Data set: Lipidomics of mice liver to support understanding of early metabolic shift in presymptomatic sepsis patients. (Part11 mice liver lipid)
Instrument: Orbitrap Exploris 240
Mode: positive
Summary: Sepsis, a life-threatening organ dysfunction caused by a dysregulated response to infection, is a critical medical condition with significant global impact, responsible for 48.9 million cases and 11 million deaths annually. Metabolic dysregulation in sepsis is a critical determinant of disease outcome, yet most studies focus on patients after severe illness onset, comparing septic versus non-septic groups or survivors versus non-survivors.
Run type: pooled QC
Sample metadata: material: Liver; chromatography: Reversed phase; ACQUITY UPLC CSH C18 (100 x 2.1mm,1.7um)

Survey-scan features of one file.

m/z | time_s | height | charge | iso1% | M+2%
375.095 | 134 | 9.6e5 | 1 | 13 | -
431.159 | 134 | 5.5e5 | - | - | -
490.232 | 134 | 5.0e5 | - | - | -
617.399 | 134 | 4.7e5 | 1 | 36 | -
459.416 | 134 | 3.3e5 | 1 | 39 | -
432.159 | 134 | 2.9e5 | - | - | -
214.918 | 135 | 3.4e5 | - | - | -
690.141 | 136 | 2.4e6 | 1 | 62 | 51
718.172 | 136 | 1.2e6 | 1 | 63 | 51
545.079 | 136 | 6.0e5 | 1 | 53 | -
732.188 | 136 | 3.8e5 | 1 | 61 | 48
711.070 | 136 | 3.5e5 | 1 | 45 | 38
523.097 | 136 | 4.3e6 | 1 | 47 | 31
568.155 | 136 | 2.6e6 | 1 | 46 | 34
561.053 | 136 | 7.3e5 | 1 | 49 | 42
582.172 | 136 | 4.7e5 | 1 | 54 | -
445.120 | 138 | 1.6e6 | 1 | 39 | 22
538.387 | 138 | 6.6e5 | 1 | 30 | -
494.173 | 138 | 5.9e5 | 1 | 45 | 27
725.278 | 139 | 4.8e5 | 1 | 56 | 35
623.064 | 140 | 5.0e5 | 1 | 48 | 30
480.157 | 141 | 2.9e6 | 1 | 40 | 27
463.131 | 141 | 2.8e6 | 1 | 42 | 23
704.193 | 141 | 1.7e6 | 1 | 66 | 46
547.083 | 141 | 1.3e6 | 1 | 39 | 28
424.415 | 141 | 3.7e5 | 1 | 37 | -
732.224 | 141 | 3.4e5 | 1 | 59 | 49
415.037 | 141 | 2.9e5 | 1 | 35 | 27
587.389 | 141 | 3.5e5 | 1 | 42 | -
597.116 | 143 | 1.6e6 | 1 | 60 | 38
579.106 | 143 | 7.8e5 | 1 | 58 | 38
616.141 | 143 | 5.3e5 | 1 | 40 | 19
643.414 | 143 | 7.8e5 | 1 | 45 | 7
300.145 | 143 | 3.2e5 | 1 | 17 | -
690.141 | 144 | 2.3e6 | 1 | 59 | 43
718.172 | 144 | 9.6e5 | 1 | 56 | 44
746.203 | 144 | 3.8e5 | 1 | 60 | 45
596.223 | 145 | 1.8e6 | 1 | 46 | 31
299.062 | 145 | 1.0e6 | - | - | -
357.049 | 145 | 6.2e5 | 1 | 28 | 14
610.239 | 145 | 4.0e5 | 1 | 62 | 33
568.192 | 145 | 3.4e5 | 1 | 48 | 33
281.051 | 145 | 3.3e5 | 1 | 22 | 12
431.384 | 145 | 3.0e5 | 1 | 30 | -
228.196 | 145 | 2.9e5 | - | - | -
559.131 | 145 | 2.3e6 | 1 | 51 | 38
297.082 | 145 | 1.8e6 | - | - | -
575.105 | 145 | 1.7e6 | 1 | 52 | 43
298.082 | 145 | 4.0e5 | - | - | -
704.193 | 149 | 8.3e5 | 1 | 64 | 48
405.245 | 150 | 2.8e6 | - | - | -
406.252 | 150 | 2.0e6 | 1 | 27 | 4
614.143 | 153 | 1.8e6 | 1 | 55 | 38
597.116 | 153 | 1.2e6 | 1 | 58 | 40
642.174 | 153 | 4.1e5 | 1 | 54 | 38
547.402 | 155 | 3.8e5 | 1 | 35 | 15
429.089 | 155 | 3.1e6 | 1 | 35 | 23
464.126 | 155 | 2.8e6 | 1 | 38 | 23
485.055 | 155 | 1.3e6 | 1 | 41 | 33
519.139 | 158 | 1.2e6 | 1 | 48 | 31
627.419 | 158 | 1.0e6 | 1 | 43 | 10
704.193 | 158 | 5.7e5 | 1 | 63 | 50
410.399 | 158 | 5.1e5 | 1 | 32 | -
461.115 | 158 | 2.9e5 | 1 | 36 | 20
582.208 | 167 | 1.5e6 | 1 | 53 | 37
519.139 | 167 | 1.2e6 | 1 | 48 | 33
559.132 | 167 | 5.8e5 | 1 | 47 | 32
552.403 | 167 | 4.3e5 | 1 | 34 | -
575.106 | 167 | 4.2e5 | 1 | 50 | 40
614.143 | 170 | 8.0e5 | 1 | 50 | -
704.193 | 171 | 4.3e5 | 1 | 42 | 33
688.161 | 171 | 3.9e5 | - | - | -
281.052 | 174 | 3.7e6 | - | - | -
375.095 | 174 | 2.8e6 | - | - | -
359.029 | 175 | 4.0e6 | - | - | -
268.979 | 175 | 3.5e6 | - | - | -
227.448 | 175 | 2.6e6 | - | - | -
577.126 | 175 | 2.4e6 | - | - | -
449.115 | 175 | 2.3e6 | - | - | -
227.022 | 175 | 4.2e6 | - | - | -
248.059 | 175 | 2.9e6 | - | - | -
391.109 | 176 | 4.0e6 | - | - | -
207.033 | 176 | 3.4e6 | - | - | -
766.157 | 179 | 7.9e5 | - | - | -
792.191 | 179 | 7.1e5 | - | - | -
642.174 | 180 | 1.7e6 | 1 | 47 | -
443.268 | 180 | 5.3e5 | - | - | -
282.905 | 181 | 3.8e5 | - | - | -
579.105 | 181 | 1.1e6 | - | - | -
597.116 | 181 | 6.7e5 | - | - | -
515.329 | 181 | 5.5e5 | - | - | -
588.418 | 181 | 5.3e5 | - | - | -
581.104 | 181 | 4.1e5 | - | - | -
704.192 | 182 | 4.8e5 | - | - | -
385.117 | 183 | 3.4e5 | - | - | -
688.161 | 185 | 2.2e6 | 1 | 61 | 49
671.135 | 185 | 1.4e6 | 1 | 67 | 51
778.212 | 185 | 5.3e5 | - | - | -
716.192 | 185 | 3.3e5 | - | - | -
653.124 | 185 | 5.6e5 | 1 | 52 | 44
559.131 | 185 | 4.0e5 | - | - | -
575.105 | 185 | 3.8e5 | - | - | -
792.191 | 186 | 6.1e5 | - | - | -
583.208 | 186 | 4.2e5 | - | - | -
319.263 | 186 | 3.1e5 | - | - | -
793.191 | 187 | 5.4e5 | 1 | 74 | -
820.222 | 187 | 3.6e5 | 1 | 73 | 60
764.159 | 187 | 2.0e6 | - | - | -
765.160 | 187 | 1.7e6 | 1 | 70 | 30
427.291 | 187 | 5.4e5 | 1 | 29 | -
236.168 | 187 | 4.2e5 | - | - | -
729.122 | 187 | 3.7e5 | 1 | 73 | 80
847.516 | 187 | 3.1e5 | 1 | 83 | -
591.462 | 187 | 2.9e5 | - | - | -
739.606 | 188 | 2.1e6 | 1 | 50 | -
359.316 | 188 | 1.9e6 | 1 | 25 | -
341.305 | 188 | 1.4e6 | 1 | 24 | -
511.256 | 188 | 1.2e6 | 1 | 25 | -
791.548 | 188 | 1.0e6 | 1 | 47 | 27
397.272 | 188 | 7.5e5 | 1 | 27 | -
371.240 | 188 | 7.5e5 | 1 | 27 | -
818.566 | 188 | 4.2e5 | 1 | 58 | -
376.342 | 188 | 3.5e5 | - | - | -
875.521 | 188 | 3.3e5 | 1 | 70 | -
797.702 | 188 | 3.1e5 | - | - | -
443.268 | 189 | 3.4e6 | 1 | 26 | 5
741.640 | 189 | 2.5e6 | - | - | -
763.565 | 189 | 1.9e6 | 1 | 46 | 15
769.574 | 189 | 1.8e6 | 1 | 40 | 9
741.581 | 189 | 1.6e6 | 1 | 38 | -
746.595 | 189 | 1.5e6 | - | - | -
853.538 | 189 | 6.6e5 | 1 | 59 | -
557.444 | 189 | 6.4e5 | - | - | -
464.162 | 189 | 6.2e5 | 1 | 37 | 21
785.598 | 189 | 4.6e5 | 1 | 58 | -
770.535 | 189 | 4.6e5 | - | - | -
527.220 | 189 | 4.3e5 | - | - | -
768.578 | 189 | 3.8e5 | - | - | -
785.548 | 189 | 3.3e5 | - | - | -
768.653 | 189 | 3.2e5 | - | - | -
762.570 | 189 | 3.1e5 | - | - | -
690.138 | 189 | 8.0e5 | 1 | 66 | 53
429.279 | 189 | 4.9e5 | 1 | 29 | -
770.668 | 190 | 2.0e6 | 1 | 55 | -
447.099 | 190 | 1.5e6 | - | - | -
798.699 | 190 | 1.4e6 | 1 | 50 | 13
357.049 | 190 | 6.6e5 | - | - | -
373.081 | 190 | 6.6e5 | 1 | 28 | 22
769.671 | 190 | 4.8e5 | - | - | -
784.684 | 190 | 4.2e5 | 1 | 53 | -
558.173 | 190 | 3.9e5 | 1 | 29 | -
579.243 | 190 | 3.3e5 | - | - | -
424.342 | 190 | 4.1e5 | - | - | -
501.227 | 190 | 3.0e5 | - | - | -
597.116 | 191 | 1.3e6 | - | - | -
598.116 | 191 | 8.4e5 | - | - | -
599.114 | 191 | 6.4e5 | 1 | 42 | -
656.191 | 191 | 5.9e5 | 1 | 53 | -
480.405 | 191 | 4.3e5 | - | - | -
642.175 | 192 | 2.0e6 | 1 | 62 | 52
595.157 | 192 | 1.6e6 | 1 | 44 | -
579.105 | 192 | 7.5e5 | - | - | -
580.105 | 192 | 5.3e5 | - | - | -
593.157 | 192 | 4.4e6 | - | - | -
505.178 | 193 | 4.1e6 | 1 | 43 | 24
564.251 | 193 | 1.8e6 | 1 | 40 | 26
203.086 | 193 | 1.2e6 | - | - | -
359.028 | 193 | 8.0e5 | - | - | -
543.133 | 193 | 7.7e5 | - | - | -
462.147 | 193 | 4.8e5 | - | - | -
536.220 | 193 | 4.4e5 | - | - | -
360.028 | 193 | 4.0e5 | - | - | -
449.115 | 194 | 3.3e6 | 1 | 25 | -
635.128 | 194 | 1.2e6 | 1 | 61 | 52
572.437 | 194 | 2.9e5 | - | - | -
658.200 | 194 | 1.8e6 | 1 | 55 | 53
632.171 | 194 | 1.8e6 | - | - | -
686.236 | 194 | 8.2e5 | 1 | 62 | 63
413.266 | 194 | 6.4e5 | - | - | -
651.102 | 194 | 5.1e5 | - | - | -
523.096 | 194 | 4.5e5 | - | - | -
543.340 | 194 | 3.0e5 | - | - | -
575.105 | 195 | 4.2e6 | 1 | 46 | 39
415.037 | 195 | 2.5e6 | 1 | 29 | 22
537.149 | 195 | 2.5e6 | 1 | 49 | 31
391.284 | 195 | 1.3e6 | 1 | 22 | -
464.373 | 195 | 9.2e5 | 1 | 49 | -
580.192 | 195 | 7.1e5 | - | - | -
536.165 | 195 | 6.8e5 | - | - | -
436.342 | 195 | 6.4e5 | - | - | -
581.194 | 195 | 5.3e5 | - | - | -
281.053 | 195 | 3.6e5 | - | - | -
596.223 | 196 | 2.7e6 | 1 | 57 | 33
299.062 | 196 | 8.7e5 | 1 | 23 | -
621.102 | 196 | 7.9e5 | 1 | 42 | -
552.161 | 196 | 5.2e5 | - | - | -
807.244 | 196 | 2.9e5 | 1 | 68 | -
806.242 | 196 | 2.9e5 | - | - | -
507.103 | 196 | 4.4e6 | 1 | 49 | 31
778.211 | 196 | 3.6e6 | 1 | 69 | 57
